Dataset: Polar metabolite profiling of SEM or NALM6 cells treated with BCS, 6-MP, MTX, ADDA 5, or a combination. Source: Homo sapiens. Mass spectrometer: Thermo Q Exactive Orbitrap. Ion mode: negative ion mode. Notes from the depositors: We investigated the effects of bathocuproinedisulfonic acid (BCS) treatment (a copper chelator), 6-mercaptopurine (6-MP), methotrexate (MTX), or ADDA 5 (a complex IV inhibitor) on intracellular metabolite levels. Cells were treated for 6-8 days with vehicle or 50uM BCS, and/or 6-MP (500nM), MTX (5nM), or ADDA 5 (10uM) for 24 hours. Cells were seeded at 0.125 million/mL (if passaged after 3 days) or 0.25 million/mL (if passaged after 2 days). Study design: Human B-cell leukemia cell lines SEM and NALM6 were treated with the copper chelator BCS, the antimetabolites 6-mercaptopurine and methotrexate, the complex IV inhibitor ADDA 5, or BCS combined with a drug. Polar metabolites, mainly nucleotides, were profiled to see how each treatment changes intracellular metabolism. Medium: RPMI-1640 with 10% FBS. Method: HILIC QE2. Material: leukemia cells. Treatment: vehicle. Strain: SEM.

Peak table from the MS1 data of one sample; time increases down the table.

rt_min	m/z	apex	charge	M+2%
0.23	112.053	1.3e5	-	-
0.31	76.988	3.2e5	-	-
0.31	73.017	3.0e5	-	-
0.43	150.032	2.5e5	-	-
0.43	141.032	1.6e5	-	-
1.30	135.946	3.3e5	-	-
1.75	788.549	1.7e6	1	14
1.75	484.306	5.5e5	1	4
1.75	747.520	3.4e5	1	27
1.75	810.532	3.2e5	1	-
1.75	836.549	2.9e5	1	-
1.75	834.532	2.9e5	1	-
1.75	812.547	2.8e5	1	-
1.75	760.518	2.8e5	1	-
1.75	838.565	2.3e5	1	-
1.75	534.302	2.2e5	1	-
1.75	775.554	1.3e5	1	-
1.77	393.769	1.6e5	2	-
1.78	883.539	4.8e5	1	-
1.78	750.549	2.9e5	1	-
1.78	786.533	2.9e5	1	-
1.78	767.547	2.8e5	-	-
1.78	722.516	2.3e5	-	-
1.78	863.569	2.1e5	1	-
1.78	861.555	1.5e5	1	-
1.82	654.304	1.4e6	1	7
1.82	325.184	1.1e6	-	-
1.82	312.291	5.8e5	-	-
1.82	284.259	4.8e5	1	-
1.82	265.148	4.6e5	1	-
1.82	298.943	2.7e5	-	-
1.82	245.972	2.6e5	-	-
1.82	153.991	2.3e5	-	-
1.82	626.273	2.1e5	-	-
1.82	434.309	2.0e5	-	-
1.82	328.286	1.9e5	-	-
1.82	282.280	1.5e5	-	-
1.82	456.274	1.4e5	-	-
1.82	230.986	1.4e5	-	-
1.82	268.983	1.3e5	-	-
1.84	381.012	1.7e6	-	-
1.84	311.169	5.7e5	1	-
1.84	339.200	2.6e5	-	-
1.85	135.031	3.9e5	-	-
1.85	108.004	2.2e5	-	-
1.85	110.992	1.5e5	-	-
1.87	422.973	4.8e5	-	-
1.87	281.249	4.4e5	-	-
1.87	379.206	3.9e5	-	-
1.87	297.153	2.7e5	-	-
1.87	269.248	2.6e5	-	-
1.87	423.226	2.1e5	-	-
1.87	698.560	2.1e5	1	-
1.87	456.964	1.9e5	-	-
1.87	326.188	1.8e5	-	-
1.87	485.992	1.4e5	-	-
1.90	379.027	6.0e5	-	-
1.90	378.805	2.4e5	-	-
1.92	447.135	3.9e5	-	-
1.92	379.197	2.0e5	-	-
1.92	353.975	1.6e5	-	-
1.92	560.056	1.3e5	-	-
1.92	422.967	6.2e5	-	-
1.92	138.003	5.1e5	-	-
1.92	230.995	2.1e5	-	-
1.92	161.048	2.0e5	-	-
1.92	295.155	1.6e5	-	-
1.92	134.074	1.5e5	-	-
1.92	223.135	1.4e5	-	-
1.92	395.037	1.3e5	-	-
1.94	422.766	1.9e5	-	-
1.95	248.080	4.9e5	2	-
1.95	150.016	2.3e5	-	-
1.95	193.160	2.0e5	-	-
1.95	223.029	1.7e5	-	-
1.95	236.998	1.7e5	-	-
1.97	180.014	2.2e6	-	-
1.97	454.969	2.2e6	1	-
1.97	260.992	2.1e6	1	10
1.97	224.003	1.5e6	-	-
1.97	124.000	1.5e6	-	-
1.97	259.984	1.4e6	-	-
1.97	212.003	1.2e6	-	-
1.97	258.008	1.2e6	1	-
1.97	168.967	1.1e6	-	-
1.97	210.041	1.1e6	-	-
1.97	820.574	1.1e6	1	-
1.97	456.973	1.1e6	-	-
1.97	408.980	1.0e6	1	53
1.97	185.970	9.8e5	-	-
1.97	199.171	9.7e5	-	-
1.97	766.545	8.9e5	-	-
1.97	305.019	8.3e5	-	-
1.97	420.033	7.9e5	-	-
1.97	349.978	7.7e5	-	-
1.97	257.981	7.1e5	-	-
1.97	227.202	7.1e5	-	-
1.97	179.018	6.2e5	-	-
1.97	393.023	6.2e5	-	-
1.97	94.753	6.1e5	-	-
1.97	337.013	6.1e5	1	-
1.97	846.592	6.1e5	1	-
1.97	122.992	6.1e5	-	-
1.97	277.181	6.0e5	-	-
1.97	151.982	5.8e5	-	-
1.97	279.160	5.8e5	-	-
1.97	792.543	5.6e5	-	-
1.97	870.590	5.6e5	1	-
1.97	290.990	5.0e5	-	-
1.97	334.001	5.0e5	-	-
1.97	639.900	4.9e5	-	-
1.97	135.987	4.8e5	-	-
1.97	763.565	4.7e5	-	-
1.97	842.560	4.7e5	-	-
1.97	503.973	4.6e5	-	-
1.97	316.011	4.6e5	-	-
1.97	391.024	4.2e5	-	-
1.97	382.997	4.2e5	-	-
1.97	868.575	4.0e5	1	-
1.97	394.006	3.8e5	-	-
1.97	213.187	3.8e5	-	-
1.97	318.998	3.7e5	-	-
1.97	458.970	3.7e5	1	-
1.97	363.979	3.7e5	-	-
1.97	484.305	3.5e5	-	-
1.97	209.155	3.5e5	-	-
1.97	269.139	3.5e5	-	-
1.97	257.989	3.4e5	-	-
1.97	764.528	3.4e5	-	-
1.97	249.150	3.3e5	-	-
1.97	288.016	3.3e5	-	-
1.97	168.985	3.1e5	-	-
1.97	164.019	3.0e5	-	-
1.97	251.096	3.0e5	-	-
1.97	818.559	3.0e5	1	-
1.97	245.972	3.0e5	-	-
1.97	229.987	3.0e5	-	-
1.97	551.958	2.9e5	-	-
1.97	185.156	2.9e5	-	-
1.97	225.011	2.9e5	-	-
1.97	205.160	2.8e5	-	-
1.97	341.061	2.7e5	-	-
1.97	682.015	2.7e5	-	-
1.97	239.129	2.6e5	-	-
1.97	848.606	2.5e5	-	-
1.97	241.218	2.5e5	-	-
1.97	271.228	2.4e5	-	-
1.97	241.181	2.4e5	-	-
1.97	233.155	2.3e5	-	-
1.97	423.229	2.3e5	-	-
1.97	235.122	2.3e5	-	-
1.97	105.752	2.3e5	-	-
1.97	303.016	2.2e5	-	-
1.97	438.991	2.2e5	-	-
1.97	236.106	2.2e5	-	-
1.97	305.976	2.2e5	-	-
1.97	106.997	2.0e5	-	-
1.97	321.002	2.0e5	-	-
1.97	243.990	1.9e5	-	-
1.97	269.212	1.9e5	-	-
1.97	388.061	1.9e5	-	-
1.97	426.987	1.8e5	-	-
1.97	195.140	1.8e5	-	-
1.97	289.023	1.8e5	-	-
1.97	325.167	1.8e5	-	-
1.97	235.171	1.8e5	-	-
1.97	249.186	1.8e5	-	-
1.97	227.166	1.7e5	-	-
1.97	410.001	1.7e5	-	-
1.97	373.991	1.7e5	-	-
1.97	227.998	1.7e5	-	-
1.97	277.975	1.6e5	-	-
1.97	243.197	1.5e5	-	-
1.97	247.170	1.5e5	-	-
1.97	334.971	1.5e5	-	-
1.97	416.947	1.5e5	-	-
1.97	506.977	1.5e5	-	-
1.97	297.243	1.4e5	-	-
1.97	241.145	1.3e5	-	-
1.97	196.064	1.3e5	-	-
1.97	528.273	1.3e5	-	-
1.99	181.993	3.6e5	-	-
2.02	110.045	1.6e5	-	-
2.04	457.976	1.6e5	-	-
2.04	120.022	2.0e5	-	-
2.04	379.203	1.8e5	-	-
2.06	498.289	2.7e5	1	-
2.07	171.140	1.1e6	1	-
2.07	213.150	1.8e5	-	-
2.07	793.546	1.6e5	-	-
2.07	197.003	1.4e5	-	-
2.07	226.182	1.3e5	-	-
2.09	165.042	4.3e5	-	-
2.09	113.037	1.7e5	-	-
2.11	333.092	1.3e6	1	3
2.11	556.327	1.6e5	-	-
2.12	242.052	1.6e6	1	6
2.12	289.102	8.4e5	1	3
2.12	212.013	4.6e5	-	-
2.12	149.048	2.2e5	-	-
